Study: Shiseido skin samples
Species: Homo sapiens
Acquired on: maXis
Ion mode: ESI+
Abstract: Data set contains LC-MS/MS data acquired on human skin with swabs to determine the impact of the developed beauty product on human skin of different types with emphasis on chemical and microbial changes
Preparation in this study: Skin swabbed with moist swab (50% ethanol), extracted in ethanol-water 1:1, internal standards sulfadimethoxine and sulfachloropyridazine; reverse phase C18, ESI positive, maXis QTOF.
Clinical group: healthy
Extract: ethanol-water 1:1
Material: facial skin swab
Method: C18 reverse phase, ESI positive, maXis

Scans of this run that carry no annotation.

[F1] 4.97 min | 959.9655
145.035	16
177.056	13
228.096	10
299.160	15
341.223	17
343.261	20
364.960	15
370.205	17
395.246	17
469.061	12
485.347	13
489.523	23
591.605	16
614.327	18
617.324	11
643.917	25
673.174	11
675.821	10
693.291	23
707.057	14
715.974	13
784.691	10
850.147	11
850.671	14
874.597	15
922.276	12
957.973	11
959.966	100

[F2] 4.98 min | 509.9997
205.085	20
219.932	28
223.128	24
225.066	19
239.133	28
242.006	18
304.891	34
308.908	18
315.828	18
321.216	27
336.858	22
337.170	21
349.188	25
358.193	25
372.967	28
417.095	21
423.218	19
428.843	19
431.946	18
435.779	18
442.487	23
455.019	20
471.370	19
498.489	63
498.995	19
499.529	24
507.493	100
508.022	46

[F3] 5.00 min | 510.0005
103.080	45
117.087	26
133.086	93
151.093	26
195.119	23
214.167	25
246.920	24
247.098	32
289.885	27
311.213	24
321.930	29
327.209	25
385.722	30
390.814	23
402.277	26
403.247	25
407.170	24
426.839	28
447.254	28
461.282	28
462.262	24
468.008	34
474.347	23
498.481	24
507.296	27
507.491	100
507.532	26
507.980	39

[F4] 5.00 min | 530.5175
89.057	43
101.064	67
103.073	100
147.100	59
163.079	53
186.117	46
191.121	72
209.137	59
222.142	53
223.898	49
246.067	45
251.178	52
253.196	43
260.874	43
277.094	52
285.854	67
309.197	58
323.263	41
348.854	51
352.194	44
352.888	43
356.231	52
404.846	47
436.777	75
466.168	42
486.801	64
510.053	46
517.013	46

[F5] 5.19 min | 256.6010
110.977	9
128.986	7
135.079	24
135.096	11
148.033	13
148.055	13
169.049	27
172.066	11
177.087	17
186.100	6
189.005	8
191.014	6
207.015	7
211.212	11
218.053	12
219.101	14
227.054	21
227.084	25
233.047	7
234.042	12
236.086	39
236.955	5
237.095	14
245.093	60
251.057	11
253.072	24
254.101	100
255.100	16

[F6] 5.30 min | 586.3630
103.076	21
117.090	12
131.108	6
133.086	9
147.099	11
161.116	7
191.126	3
201.127	3
233.141	2
357.217	4
359.196	3
361.030	3
410.150	3
417.246	3
429.878	3
429.956	2
447.251	3
479.273	3
513.318	3
516.059	3
523.616	3
548.765	3
550.838	3
583.298	2
583.356	8
583.875	7
584.378	8
586.362	100

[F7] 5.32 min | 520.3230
89.059	13
101.059	5
103.076	35
117.091	12
131.107	12
147.102	8
175.135	9
177.112	7
187.115	7
202.115	6
233.169	5
257.123	5
267.171	6
313.147	5
343.213	5
347.205	8
422.993	7
481.281	5
498.497	12
505.293	5
507.497	9
507.999	5
517.308	10
517.544	6
517.811	7
518.315	11
518.359	5
520.324	100

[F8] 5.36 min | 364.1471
99.005	35
103.074	18
136.913	19
172.944	26
190.955	81
197.023	24
243.159	23
247.003	20
262.153	18
262.879	23
268.149	32
276.820	20
323.131	23
323.368	19
333.190	27
341.126	100
341.248	26
343.163	40
344.134	17
344.875	48
345.125	32
346.873	28
349.886	28
359.093	18
359.139	82
360.140	17
361.151	17
362.327	35

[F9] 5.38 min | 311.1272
105.023	11
135.076	7
142.938	26
144.943	9
152.059	7
160.944	8
248.205	7
268.167	8
277.222	6
283.087	7
283.144	8
294.229	5
295.126	2
309.169	6
311.127	100

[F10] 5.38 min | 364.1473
85.101	28
136.922	17
172.941	25
184.070	18
196.975	28
197.012	23
209.110	29
247.126	30
261.183	10
272.828	13
296.945	15
309.118	17
321.119	11
323.124	22
324.830	11
329.224	15
341.132	100
345.119	21
345.160	13
347.190	8
348.878	22
358.931	21
359.117	18
359.148	27
361.134	22
361.886	26
362.144	9
362.226	13

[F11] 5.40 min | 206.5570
105.034	100
106.036	8
160.992	16
179.003	14
197.011	19
204.052	7

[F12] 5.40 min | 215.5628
105.034	100
106.033	11
134.009	14
160.994	26
161.987	14
172.969	23
175.135	8
177.036	12
179.001	22
195.057	38
197.006	33
197.026	16
197.152	21
204.054	14

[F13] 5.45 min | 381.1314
85.082	12
143.074	11
167.107	11
173.083	16
178.998	11
184.105	9
190.954	19
194.905	10
208.978	8
229.074	16
229.947	6
230.950	17
237.162	7
243.164	14
257.223	14
260.152	12
289.833	12
299.103	8
300.901	11
321.078	6
341.129	15
359.145	8
363.134	8
363.283	6
364.129	11
379.153	7
379.310	14
381.132	100

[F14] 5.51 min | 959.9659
160.117	23
191.103	22
251.185	21
262.950	13
268.157	11
279.122	15
411.172	14
473.207	10
475.217	13
509.189	15
526.563	18
611.114	18
624.688	18
665.395	10
686.889	14
687.334	15
694.701	18
728.990	14
730.330	11
735.339	16
755.385	34
868.321	10
872.114	10
877.389	10
916.954	16
939.581	15
957.257	9
959.963	100

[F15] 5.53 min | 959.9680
152.063	12
286.103	10
365.140	15
374.335	11
381.222	9
390.130	12
414.899	12
433.281	14
571.316	23
636.707	15
657.102	10
665.840	15
672.669	12
677.338	16
684.169	17
711.978	17
792.109	17
801.768	15
831.305	9
835.772	11
844.053	8
845.678	10
861.002	9
899.647	11
904.958	9
927.544	9
942.942	14
959.967	100

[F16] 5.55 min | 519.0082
85.057	22
89.059	36
103.079	83
117.091	48
133.084	51
161.116	20
177.111	32
189.129	22
191.129	39
209.131	32
213.101	20
242.161	21
247.088	44
277.915	21
308.155	23
311.210	21
337.193	21
347.201	22
348.190	20
363.183	20
430.180	21
439.828	22
498.490	65
498.693	24
507.499	100
508.010	29
510.004	20
519.008	21

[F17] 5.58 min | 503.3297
89.058	51
103.076	64
117.091	46
131.106	30
133.088	100
134.089	21
145.086	19
147.103	43
159.098	16
161.114	27
177.116	15
191.130	25
194.129	18
198.130	17
205.147	18
207.170	18
213.109	19
233.186	15
237.172	31
291.166	16
303.185	15
320.880	17
340.976	15
395.260	16
465.432	16
486.243	19
490.959	20
503.337	59

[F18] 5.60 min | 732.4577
99.080	3
103.076	13
117.092	2
133.088	7
136.079	4
145.121	3
177.106	3
205.145	3
207.096	3
209.145	3
265.100	3
285.169	3
309.189	3
331.178	3
343.302	3
435.298	3
460.213	4
475.749	3
479.370	3
485.015	3
531.312	3
549.320	2
714.418	4
726.636	3
729.455	5
729.965	9
730.478	13
732.460	100

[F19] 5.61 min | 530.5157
89.059	47
117.093	33
131.072	25
133.087	47
155.105	22
169.114	22
177.112	22
191.133	24
209.131	39
209.153	26
247.097	30
251.161	30
297.185	26
321.318	26
352.206	21
354.223	23
358.207	29
363.151	26
441.988	23
455.916	28
498.497	27
499.008	26
517.008	22
519.017	27
520.230	26
527.330	41
527.835	100
528.320	64

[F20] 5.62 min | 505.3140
87.081	19
99.080	18
103.076	50
104.075	17
117.092	24
117.108	18
133.084	26
147.102	39
161.119	24
191.129	25
201.146	17
206.128	17
217.127	17
218.096	17
234.074	17
245.150	17
257.143	18
267.161	20
267.183	18
334.188	21
388.179	18
399.860	20
436.119	23
484.870	19
485.443	25
503.265	17
503.332	32
505.311	100

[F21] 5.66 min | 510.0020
121.102	16
150.036	22
161.116	17
173.134	21
177.115	27
179.070	21
191.141	17
222.963	15
229.912	20
250.919	20
253.166	17
255.134	19
284.183	30
286.149	16
322.939	17
323.169	28
333.821	17
385.271	16
410.900	27
417.236	20
480.511	22
484.349	16
489.856	21
498.995	17
499.148	24
499.778	20
507.494	100
508.014	32

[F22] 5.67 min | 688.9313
87.044	8
101.057	7
103.077	9
117.091	6
147.102	13
161.108	7
176.131	5
191.130	6
193.090	5
193.142	6
213.009	5
213.135	6
227.145	6
262.171	6
263.169	6
279.195	5
318.201	6
389.172	5
415.287	5
545.330	5
571.774	5
575.371	5
637.390	5
685.944	12
686.441	17
686.951	7
687.325	7
688.928	100

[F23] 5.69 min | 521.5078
104.107	12
166.033	12
184.073	100
229.069	13
248.075	14
256.967	14
258.124	13
282.164	14
319.940	16
345.951	15
352.803	16
364.288	13
367.178	13
397.209	13
399.177	17
427.838	12
467.804	14
483.001	11
498.493	21
498.983	12
499.609	20
502.332	38
507.494	58
507.998	45
511.236	13
517.009	13
519.008	24
519.346	12

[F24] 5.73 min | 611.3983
103.088	52
117.090	97
123.040	53
133.088	53
135.100	54
161.112	82
179.117	43
191.121	95
202.121	54
205.143	65
219.154	66
227.068	43
231.131	50
250.141	48
285.191	43
293.121	47
304.327	70
325.222	80
325.259	48
373.039	44
423.288	47
447.264	45
459.267	44
466.745	45
486.808	64
577.844	45
609.352	100
611.402	50

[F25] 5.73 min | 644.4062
103.074	9
131.105	22
134.090	11
148.115	12
183.105	15
213.175	9
235.171	12
240.871	10
245.156	12
255.119	10
311.117	12
339.262	11
400.126	10
401.342	10
420.342	9
461.863	16
517.584	13
527.791	10
529.740	11
543.380	9
575.147	10
592.426	10
614.258	10
641.403	16
641.724	10
641.919	12
642.428	10
644.398	100

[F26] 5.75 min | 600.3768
89.058	5
117.090	10
117.103	6
117.131	5
131.105	9
133.083	7
161.116	11
180.109	7
191.129	5
261.170	5
302.207	8
317.204	6
336.157	5
343.865	6
347.158	5
431.261	5
457.110	5
463.321	6
511.949	6
514.281	8
531.350	5
546.980	7
551.306	5
579.307	5
597.384	6
597.921	5
598.399	8
600.376	100

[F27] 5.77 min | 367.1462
169.083	6
209.054	9
225.159	14
239.127	7
241.149	16
243.162	33
251.147	7
261.173	23
262.171	9
269.180	12
279.184	28
280.192	9
285.173	9
286.178	8
287.189	100
288.199	17
305.201	63
306.214	8
319.203	7
323.210	16
343.025	7
347.842	7
349.109	6
349.148	9
349.233	9
365.137	12
365.253	19
367.145	91

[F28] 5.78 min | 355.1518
142.937	3
183.095	4
194.091	9
194.198	6
209.114	4
228.040	7
229.155	6
253.221	5
255.231	6
275.204	5
324.059	4
335.237	6
355.152	100

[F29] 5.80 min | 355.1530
121.101	3
127.065	5
142.935	4
153.046	7
205.126	4
239.120	5
267.185	1
325.933	1
331.219	5
335.192	4
337.239	5
353.151	4
353.277	5
355.154	100

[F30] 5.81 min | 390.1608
85.104	22
99.080	20
120.103	22
125.020	19
210.886	16
223.142	22
243.162	18
252.912	18
254.248	24
259.159	18
261.175	32
262.181	18
269.244	69
270.249	23
272.893	18
279.186	20
285.170	16
286.902	16
287.187	33
305.203	53
309.841	20
367.141	42
368.140	23
370.917	18
371.135	32
385.153	100
388.122	17
388.342	59

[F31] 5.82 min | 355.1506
212.910	5
216.148	8
285.781	2
288.128	9
288.923	7
308.916	9
331.309	6
353.199	10
353.297	2
355.153	100

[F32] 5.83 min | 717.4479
77.063	8
101.060	10
103.076	8
115.071	8
117.088	22
118.098	10
121.101	9
161.120	11
167.921	9
177.113	21
315.172	9
337.245	7
351.178	7
393.158	8
394.222	7
402.093	10
407.250	10
427.190	8
519.347	7
573.940	9
578.656	8
603.284	7
644.024	11
655.008	7
714.967	29
715.040	10
715.469	18
717.456	100

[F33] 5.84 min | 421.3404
126.052	10
129.997	3
177.050	13
199.071	9
211.066	11
212.957	5
233.070	13
259.085	6
281.090	7
291.113	10
296.300	11
298.307	10
308.043	8
310.938	5
318.274	16
319.279	5
351.128	7
363.337	30
364.330	11
380.268	6
383.272	9
405.324	7
413.703	9
414.863	10
419.292	12
421.334	100

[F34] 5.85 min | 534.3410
103.074	16
132.107	16
143.070	12
146.104	18
179.111	17
212.131	15
225.146	17
235.156	20
250.863	17
274.982	14
282.856	17
321.171	12
389.854	16
404.281	15
415.283	12
417.242	13
419.279	17
429.794	16
429.839	16
453.328	17
475.302	13
475.694	16
480.292	15
507.820	15
517.888	16
531.355	23
532.364	17
534.340	100

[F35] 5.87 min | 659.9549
103.073	100
103.099	34
117.091	55
133.086	25
145.122	25
146.094	30
147.100	32
177.110	79
185.130	40
227.219	34
283.178	35
306.151	26
343.207	26
344.831	43
349.220	30
365.174	27
382.359	32
397.158	28
412.291	27
431.262	29
444.757	41
487.465	25
524.346	32
539.219	26
582.347	28
588.416	49
657.370	25
657.407	41

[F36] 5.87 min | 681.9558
91.056	25
93.011	32
103.075	86
117.087	27
147.100	100
161.117	44
172.085	31
175.131	31
201.161	24
221.144	25
234.164	30
285.180	25
287.113	25
303.174	29
334.210	25
353.104	26
393.192	42
395.259	29
402.778	32
470.831	38
508.281	29
529.365	26
562.036	26
597.951	25
617.434	30
651.410	29
652.860	25
672.649	32

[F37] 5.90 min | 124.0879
123.028	5
124.086	100

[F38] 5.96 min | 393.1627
102.079	56
164.066	44
167.029	37
169.076	55
225.154	95
228.242	49
234.036	76
243.161	68
254.254	51
259.150	40
261.170	46
283.085	33
287.186	45
288.196	35
297.241	68
298.244	54
301.118	27
305.211	44
306.193	27
313.209	77
323.215	62
331.228	100
333.156	55
335.225	28
350.237	31
377.202	39
377.255	37
391.247	54

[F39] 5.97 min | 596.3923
89.060	38
99.119	37
103.077	100
147.105	57
161.136	32
171.142	58
191.123	40
192.136	42
205.087	40
209.148	32
227.131	33
241.140	32
263.128	37
311.265	32
409.880	34
422.225	37
440.285	34
458.823	33
459.285	32
471.116	41
474.226	54
497.318	46
579.589	35
581.081	31
593.343	87
593.455	40
594.332	88
594.523	36

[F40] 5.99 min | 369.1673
99.080	5
107.072	7
118.093	5
142.937	40
144.934	6
160.947	11
184.160	5
201.037	7
264.177	4
269.232	6
279.231	7
288.973	2
312.811	3
329.699	5
331.164	7
335.195	3
367.224	6
369.169	100

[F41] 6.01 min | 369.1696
85.073	3
99.986	7
142.938	57
189.044	7
192.878	6
210.884	5
211.156	9
228.058	7
302.887	4
309.224	3
317.191	9
331.160	6
335.181	5
351.254	4
353.200	7
353.267	5
367.210	3
367.268	9
367.332	7
369.169	100

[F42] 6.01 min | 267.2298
93.088	45
95.087	33
135.116	26
173.098	40
228.852	39
233.145	4
237.072	26
249.187	36
264.875	18
267.233	100

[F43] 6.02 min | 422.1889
113.134	8
135.036	10
145.027	8
172.946	8
173.158	8
225.156	16
241.137	7
242.146	7
243.163	13
277.145	7
281.157	11
301.200	19
317.186	8
318.176	13
319.209	19
322.308	100
335.184	7
365.866	7
377.255	7
381.164	30
381.337	9
381.412	8
397.123	12
399.173	60
399.243	6
400.180	9
400.416	10
405.497	8

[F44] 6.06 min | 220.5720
100.964	11
105.033	100
121.101	15
160.993	11
162.100	13
163.075	11
178.997	8
184.005	10
197.010	25
201.000	11
209.069	35
215.025	65

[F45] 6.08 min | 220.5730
105.033	81
197.016	32
209.065	8
215.022	100
215.129	9
216.022	31
219.016	14

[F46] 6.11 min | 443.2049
85.026	2
101.060	4
113.136	2
117.089	2
131.106	2
133.088	4
191.074	2
196.084	2
219.208	2
245.118	3
257.070	2
268.817	3
305.163	2
320.224	2
323.191	3
336.215	3
361.252	2
363.248	5
363.310	31
365.304	2
373.163	2
378.117	2
383.228	4
397.202	2
399.116	5
434.013	2
441.312	2
443.205	100

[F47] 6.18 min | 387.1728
136.921	9
172.942	4
190.956	11
208.963	9
247.080	5
289.213	6
333.145	12
338.891	5
342.153	9
351.158	13
362.889	5
365.715	4
369.163	100
370.167	15
371.186	9
384.705	5
385.253	8
385.291	6
387.171	68

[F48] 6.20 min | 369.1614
99.046	15
138.920	17
154.930	22
165.096	13
172.945	22
190.955	29
192.957	12
208.967	32
227.196	15
236.967	16
260.328	4
287.186	15
350.900	11
351.158	15
351.408	8
367.214	14
369.158	100

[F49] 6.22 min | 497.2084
118.071	8
127.147	8
174.934	9
177.109	8
226.118	9
228.974	14
236.939	8
257.102	14
267.179	9
272.954	14
274.960	11
275.114	47
283.174	10
290.969	37
291.974	8
293.128	63
294.136	8
303.110	9
305.067	10
321.117	14
323.086	29
324.091	9
385.088	9
403.103	13
404.108	8
413.239	8
441.048	8
497.209	100

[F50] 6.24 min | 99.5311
80.086	20
88.025	100
93.119	14
94.024	16
97.027	93

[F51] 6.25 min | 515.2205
81.072	9
133.081	9
144.980	12
174.942	10
187.101	11
254.950	15
259.119	16
267.118	11
275.112	23
279.846	9
293.128	27
323.084	13
385.070	9
385.099	9
399.214	9
403.096	9
446.227	14
448.100	9
472.280	9
479.195	13
479.226	9
495.267	9
497.213	100
497.952	13
498.206	31
499.208	17
513.352	9
515.218	72
